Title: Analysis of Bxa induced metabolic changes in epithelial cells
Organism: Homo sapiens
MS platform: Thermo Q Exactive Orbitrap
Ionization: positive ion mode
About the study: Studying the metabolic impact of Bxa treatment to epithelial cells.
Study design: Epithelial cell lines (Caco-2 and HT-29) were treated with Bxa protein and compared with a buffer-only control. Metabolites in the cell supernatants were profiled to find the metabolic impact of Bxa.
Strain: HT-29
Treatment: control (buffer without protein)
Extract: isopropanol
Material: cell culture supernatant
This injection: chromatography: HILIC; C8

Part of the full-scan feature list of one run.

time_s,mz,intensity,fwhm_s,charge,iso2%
97,425.145,2.8e4,3,-,-
97,474.234,2.8e4,4,-,-
97,650.281,2.2e4,3,-,-
97,502.265,1.6e5,6,1,-
97,669.205,6.8e4,2,1,-
97,686.266,4.8e4,4,1,-
97,600.245,3.0e4,3,-,-
97,116.053,3.0e4,6,-,-
97,428.998,2.8e4,3,-,-
97,562.286,2.7e4,5,-,-
97,485.239,1.9e4,4,-,-
98,386.210,6.3e4,7,1,-
98,270.279,5.8e4,3,-,-
98,297.243,5.7e4,6,1,-
98,295.227,4.5e4,8,-,-
98,597.218,3.1e4,3,-,-
98,531.130,5.5e4,3,-,-
98,492.223,2.9e4,4,-,-
98,330.264,2.8e4,4,-,-
98,542.224,2.1e4,4,-,-
98,225.112,2.0e4,7,-,-
98,338.212,5.5e4,3,1,-
98,346.223,4.8e4,10,-,-
98,458.275,3.9e4,5,1,-
98,281.081,2.4e4,3,-,-
98,351.180,2.3e4,3,-,-
99,452.228,1.1e5,3,1,-
99,620.365,9.0e4,3,1,-
99,435.201,7.7e4,3,1,-
99,324.196,6.5e4,3,-,-
99,336.196,6.4e4,3,1,-
99,507.200,2.5e4,4,-,-
99,313.238,4.8e4,4,-,-
99,625.320,4.4e4,3,1,-
99,311.185,3.2e4,8,-,-
99,289.195,2.7e4,3,-,-
99,338.111,2.5e4,3,-,-
99,227.201,2.5e4,4,-,-
99,257.129,2.0e4,3,-,-
99,265.216,1.9e4,6,-,-
99,322.180,1.1e5,3,1,-
99,255.196,1.0e5,4,1,-
99,354.207,9.1e4,3,1,-
99,255.159,4.9e4,12,-,-
99,237.185,3.4e4,10,-,-
99,325.201,2.9e4,12,-,-
99,318.228,2.0e4,10,-,-
100,219.196,1.5e5,3,1,-
100,157.050,1.0e5,4,-,-
100,478.205,8.6e4,4,1,-
100,550.270,8.3e4,3,1,-
100,294.155,7.4e4,3,-,-
100,378.213,4.9e4,12,-,-
100,606.349,4.7e4,3,1,-
100,236.222,4.4e4,3,-,-
100,454.265,3.1e4,7,-,-
100,553.187,2.9e4,5,-,-
100,527.194,2.8e4,3,-,-
100,466.176,2.8e4,3,-,-
100,544.218,2.6e4,4,-,-
100,311.222,2.4e4,9,-,-
100,272.186,2.1e4,8,-,-
100,283.227,2.1e4,8,-,-
100,203.091,1.8e5,3,1,-
100,322.186,9.8e4,6,1,-
100,472.266,9.5e4,3,1,-
100,455.239,9.0e4,3,1,-
100,408.223,3.7e4,8,-,-
100,648.630,3.3e4,3,-,-
100,267.195,3.1e4,7,-,-
100,611.304,2.9e4,2,-,-
100,592.333,2.5e4,3,-,-
100,507.222,2.4e4,5,-,-
100,492.281,2.2e4,9,-,-
100,295.203,2.2e4,2,-,-
100,339.192,2.2e4,3,-,-
100,274.201,2.2e4,6,-,-
100,296.165,2.1e4,3,-,-
100,295.154,2.1e4,6,-,-
101,578.318,1.2e5,4,1,-
101,253.180,4.5e4,9,-,-
101,460.182,4.1e4,3,-,-
101,299.111,3.6e4,4,-,-
101,650.645,3.4e4,3,1,-
101,285.170,3.3e4,8,-,-
101,680.267,3.2e4,4,-,-
101,470.260,2.1e4,7,-,-
101,478.265,2.1e4,8,-,-
101,334.186,9.2e4,8,1,-
101,302.196,7.1e4,6,-,-
101,371.134,5.2e4,3,-,-
101,147.080,4.0e4,4,-,-
101,257.175,2.8e4,5,-,-
101,241.180,2.7e4,6,-,-
101,432.260,2.6e4,9,-,-
101,416.192,2.6e4,3,-,-
101,466.265,2.5e4,7,-,-
101,272.201,2.4e4,3,-,-
101,123.117,2.3e4,10,-,-
101,362.218,6.2e4,9,-,-
